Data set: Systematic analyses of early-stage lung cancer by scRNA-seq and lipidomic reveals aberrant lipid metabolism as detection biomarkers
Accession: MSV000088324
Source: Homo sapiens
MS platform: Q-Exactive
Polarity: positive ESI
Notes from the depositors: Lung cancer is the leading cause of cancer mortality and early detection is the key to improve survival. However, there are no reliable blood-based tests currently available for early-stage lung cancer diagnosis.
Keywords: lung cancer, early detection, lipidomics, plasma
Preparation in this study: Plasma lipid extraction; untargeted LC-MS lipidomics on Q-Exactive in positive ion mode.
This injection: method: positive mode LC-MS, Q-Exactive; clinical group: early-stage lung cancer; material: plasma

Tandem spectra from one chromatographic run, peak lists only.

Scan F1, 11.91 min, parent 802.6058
59.0611, 2%
60.0816, 2%
86.0973, 16%
125.0004, 8%
184.0741, 100%
185.0779, 3%
744.5562, 12%
745.5594, 4%

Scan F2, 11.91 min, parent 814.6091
60.0818, 3%
86.0973, 17%
125.0005, 8%
184.0741, 100%
185.0773, 3%
756.5560, 15%
757.5605, 6%

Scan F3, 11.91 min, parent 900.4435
71.0738, 2%
86.0973, 21%
125.0004, 11%
184.0740, 100%
185.0773, 4%
900.4355, 5%

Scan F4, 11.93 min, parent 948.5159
86.0973, 21%
104.1074, 2%
125.0004, 12%
184.0741, 100%
185.0775, 7%
948.5261, 6%

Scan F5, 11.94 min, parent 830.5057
60.0818, 4%
86.0973, 23%
87.1006, 2%
91.9312, 2%
125.0005, 10%
146.9823, 8%
184.0741, 100%
185.0777, 9%
646.4923, 3%
770.4892, 2%
830.5138, 6%

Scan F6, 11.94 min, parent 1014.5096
71.0738, 2%
86.0974, 22%
91.9322, 2%
98.9850, 2%
125.0005, 14%
184.0741, 100%
185.0775, 6%
978.5355, 3%
1014.5167, 12%

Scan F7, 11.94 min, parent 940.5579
67.0551, 3%
71.0738, 9%
71.0862, 3%
86.0974, 66%
91.9327, 14%
95.0862, 4%
125.0003, 8%
146.9823, 42%
184.0740, 58%
185.0769, 4%
653.5191, 4%
671.5324, 14%
672.5192, 3%
685.5402, 100%
686.5441, 36%
809.5303, 4%
810.5306, 3%
845.5118, 4%
881.4818, 33%
882.4853, 8%
928.1014, 3%
940.5616, 85%

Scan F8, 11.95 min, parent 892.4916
86.0973, 23%
91.9279, 2%
91.9342, 2%
125.0005, 13%
184.0742, 100%
185.0778, 5%
892.5031, 10%

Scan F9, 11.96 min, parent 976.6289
86.0973, 17%
125.0005, 11%
184.0741, 100%
185.0779, 3%
918.5787, 23%
919.5811, 9%

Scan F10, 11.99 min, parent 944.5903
71.0739, 2%
86.0974, 23%
91.9305, 2%
125.0004, 12%
146.9821, 3%
184.0741, 100%
185.0775, 3%
686.5461, 4%
687.5453, 2%
876.5959, 3%
908.6200, 5%
944.5786, 10%

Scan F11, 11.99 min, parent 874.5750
67.0550, 3%
71.0739, 4%
86.0973, 36%
91.9321, 6%
125.0006, 11%
146.9823, 22%
184.0741, 100%
185.0770, 6%
655.5286, 23%
656.5341, 9%
779.5220, 6%
838.5955, 19%
839.6027, 9%
874.5646, 8%

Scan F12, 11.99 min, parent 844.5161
60.0817, 4%
71.0737, 5%
86.0973, 37%
91.9325, 8%
125.0003, 12%
162.9562, 8%
184.0741, 100%
185.0784, 7%
785.4572, 9%

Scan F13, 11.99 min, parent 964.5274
71.0737, 3%
86.0973, 35%
91.9307, 14%
125.0005, 13%
146.9823, 18%
184.0741, 100%
185.0766, 3%
645.4868, 19%
646.4890, 7%
769.4806, 3%
828.5530, 38%
829.5588, 15%
906.5181, 2%
964.5372, 14%

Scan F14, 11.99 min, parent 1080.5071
86.0973, 25%
91.9296, 7%
98.9848, 4%
104.1078, 3%
125.0005, 14%
184.0740, 100%
185.0774, 4%
1080.5032, 27%

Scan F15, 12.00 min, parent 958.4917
71.0738, 2%
86.0973, 23%
91.9276, 2%
91.9338, 4%
125.0004, 10%
146.9824, 3%
184.0740, 100%
185.0773, 5%
900.4355, 14%
900.5970, 4%

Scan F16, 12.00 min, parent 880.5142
86.0973, 21%
91.9287, 4%
91.9347, 2%
125.0004, 11%
184.0740, 100%
185.0780, 7%
880.5242, 6%

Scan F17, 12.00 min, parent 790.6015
60.0816, 3%
86.0973, 22%
125.0005, 11%
146.9814, 2%
184.0739, 100%
185.0770, 2%
758.5649, 8%
759.5695, 2%

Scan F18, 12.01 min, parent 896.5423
67.0550, 4%
71.0739, 6%
86.0973, 46%
95.0863, 4%
125.0007, 12%
146.9823, 37%
184.0740, 100%
185.0774, 7%
623.5042, 4%
645.4885, 29%
646.4905, 9%
769.4827, 6%
828.5538, 56%
829.5583, 23%

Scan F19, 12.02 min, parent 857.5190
60.0818, 4%
86.0973, 18%
91.9300, 5%
125.0005, 11%
184.0741, 100%
185.0777, 12%
186.0786, 4%
857.5236, 3%

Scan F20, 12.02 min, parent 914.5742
71.0738, 3%
86.0973, 23%
91.9320, 4%
125.0004, 11%
146.9821, 4%
184.0741, 100%
185.0780, 8%
856.5272, 2%

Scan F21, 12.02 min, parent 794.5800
60.0816, 4%
86.0973, 21%
91.9292, 9%
125.0005, 11%
184.0741, 100%
185.0772, 2%
794.5746, 8%

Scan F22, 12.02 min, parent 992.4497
71.0737, 5%
86.0974, 23%
125.0006, 10%
146.9823, 4%
184.0741, 100%
185.0772, 6%
992.4420, 16%

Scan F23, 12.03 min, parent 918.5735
86.0973, 19%
125.0004, 11%
184.0740, 100%
185.0776, 3%
918.5783, 15%

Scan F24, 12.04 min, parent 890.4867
71.0741, 2%
86.0973, 22%
91.9306, 2%
104.1078, 2%
125.0004, 12%
184.0741, 100%
185.0778, 6%
831.5079, 3%
832.5117, 2%

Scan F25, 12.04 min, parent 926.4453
86.0973, 23%
91.9297, 3%
125.0006, 11%
146.9821, 3%
184.0742, 100%
185.0777, 8%
926.4503, 8%

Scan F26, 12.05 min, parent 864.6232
60.0818, 3%
86.0973, 18%
125.0005, 9%
184.0741, 100%
185.0777, 3%
806.5717, 17%
807.5760, 5%

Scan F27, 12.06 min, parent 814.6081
59.0614, 3%
60.0818, 4%
86.0973, 17%
125.0005, 9%
184.0741, 100%
185.0778, 4%
756.5559, 13%
757.5599, 5%

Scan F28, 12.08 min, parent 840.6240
60.0818, 3%
86.0973, 16%
125.0005, 9%
184.0740, 100%
185.0777, 3%
782.5716, 12%
783.5742, 4%

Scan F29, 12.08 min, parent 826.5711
60.0818, 3%
86.0973, 19%
125.0004, 11%
184.0740, 100%
185.0776, 3%
826.5750, 11%

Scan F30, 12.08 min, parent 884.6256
86.0973, 16%
125.0004, 8%
184.0740, 100%
185.0778, 3%
826.5757, 18%
827.5787, 6%

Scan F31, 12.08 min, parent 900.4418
86.0973, 21%
125.0004, 11%
184.0741, 100%
185.0777, 5%
900.4410, 7%

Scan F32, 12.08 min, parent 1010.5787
71.0735, 2%
86.0973, 23%
91.9309, 4%
98.9846, 2%
125.0005, 14%
184.0741, 100%
185.0771, 4%
942.5594, 3%
1010.5840, 22%

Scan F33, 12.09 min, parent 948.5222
86.0973, 21%
104.1077, 2%
125.0005, 12%
184.0741, 100%
185.0775, 7%
948.5270, 6%

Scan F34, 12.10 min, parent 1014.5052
71.0739, 3%
86.0973, 21%
98.9851, 2%
104.1078, 2%
125.0005, 14%
184.0741, 100%
185.0775, 6%
978.5375, 2%
1014.5202, 11%

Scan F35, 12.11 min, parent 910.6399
86.0973, 18%
91.9325, 2%
104.1077, 2%
125.0005, 10%
184.0741, 100%
185.0777, 5%
283.0201, 2%
784.5894, 3%
816.6126, 3%
852.6044, 4%

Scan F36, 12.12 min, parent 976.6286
86.0974, 19%
125.0004, 11%
184.0741, 100%
185.0776, 4%
918.5783, 24%
919.5820, 9%

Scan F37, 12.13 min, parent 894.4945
86.0973, 21%
91.9295, 3%
125.0005, 11%
184.0741, 100%
185.0778, 7%
894.4920, 8%

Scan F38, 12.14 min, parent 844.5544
60.0816, 5%
86.0973, 27%
125.0003, 11%
184.0741, 100%
185.0774, 7%
198.0900, 7%
252.2700, 3%
264.2691, 25%
282.2802, 4%
844.5538, 11%

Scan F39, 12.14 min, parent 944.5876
71.0740, 3%
86.0973, 20%
125.0005, 12%
184.0741, 100%
185.0779, 4%
872.6382, 2%
876.5933, 3%
908.6159, 5%
944.5907, 8%

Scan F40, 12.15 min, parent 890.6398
86.0973, 17%
125.0004, 11%
184.0740, 100%
185.0775, 6%
832.5986, 7%
833.5994, 3%

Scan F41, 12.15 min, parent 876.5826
86.0973, 20%
91.9311, 2%
95.0865, 2%
125.0005, 11%
184.0741, 100%
185.0776, 4%
784.5890, 2%

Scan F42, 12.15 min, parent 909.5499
71.0737, 2%
79.0549, 2%
86.0973, 21%
91.0549, 2%
91.9296, 4%
95.0864, 4%
125.0004, 10%
184.0741, 100%
185.0774, 2%
203.0532, 3%
283.0199, 32%
341.3066, 2%
649.5181, 5%
816.6088, 2%
852.6094, 3%
909.5482, 14%

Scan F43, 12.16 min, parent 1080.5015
86.0973, 23%
91.9308, 4%
98.9845, 2%
125.0005, 15%
184.0741, 100%
185.0774, 5%
1080.5039, 24%

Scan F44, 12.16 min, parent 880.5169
86.0973, 18%
91.9314, 2%
125.0004, 10%
184.0741, 100%
185.0779, 7%
603.5357, 3%
880.5113, 4%

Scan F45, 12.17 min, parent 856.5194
60.0818, 3%
86.0973, 19%
125.0004, 10%
184.0740, 100%
185.0776, 9%
186.0784, 3%
856.5184, 4%

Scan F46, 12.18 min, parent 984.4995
71.0738, 3%
86.0973, 25%
125.0004, 15%
184.0740, 100%
185.0783, 7%
984.4916, 14%

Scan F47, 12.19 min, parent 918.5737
86.0973, 21%
125.0004, 11%
184.0740, 100%
185.0776, 3%
918.5784, 15%

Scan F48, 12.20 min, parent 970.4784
86.0973, 19%
91.9326, 5%
125.0003, 14%
184.0741, 100%
185.0773, 5%

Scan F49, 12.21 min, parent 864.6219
60.0818, 3%
86.0973, 16%
125.0004, 9%
184.0740, 100%
185.0775, 3%
264.2692, 3%
265.2727, 2%
806.5719, 15%
807.5749, 5%

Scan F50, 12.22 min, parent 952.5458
86.0973, 22%
125.0005, 15%
184.0740, 100%
185.0777, 9%
952.5406, 8%

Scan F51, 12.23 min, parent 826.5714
60.0818, 4%
86.0973, 17%
125.0005, 10%
184.0740, 100%
185.0778, 3%
826.5746, 10%

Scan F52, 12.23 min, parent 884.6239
86.0973, 14%
125.0004, 8%
184.0741, 100%
185.0780, 3%
826.5754, 18%
827.5788, 6%

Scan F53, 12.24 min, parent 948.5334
71.0739, 2%
86.0973, 21%
125.0004, 12%
184.0740, 100%
185.0777, 5%
948.5388, 11%

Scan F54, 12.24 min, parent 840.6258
60.0817, 4%
86.0973, 22%
125.0003, 10%
139.0157, 5%
184.0739, 100%
185.0771, 4%
198.0897, 17%
782.5717, 12%
783.5734, 5%

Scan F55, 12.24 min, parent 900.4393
71.0739, 2%
86.0973, 22%
125.0004, 11%
146.9824, 2%
184.0741, 100%
185.0776, 5%
900.4390, 5%

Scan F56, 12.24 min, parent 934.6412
86.0973, 18%
125.0004, 12%
184.0741, 100%
185.0777, 5%
876.5905, 14%
877.5944, 6%

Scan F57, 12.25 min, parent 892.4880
86.0973, 21%
125.0005, 12%
184.0741, 100%
185.0775, 7%
833.5950, 3%
892.4966, 8%

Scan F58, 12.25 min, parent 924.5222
86.0973, 20%
125.0004, 12%
184.0741, 100%
185.0777, 8%
924.5287, 11%

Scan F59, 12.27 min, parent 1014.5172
71.0739, 2%
86.0973, 20%
98.9850, 2%
125.0005, 14%
184.0741, 100%
185.0777, 5%
1014.5245, 14%

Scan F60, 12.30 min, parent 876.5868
86.0973, 20%
125.0004, 10%
184.0740, 100%
185.0774, 4%
876.5894, 8%
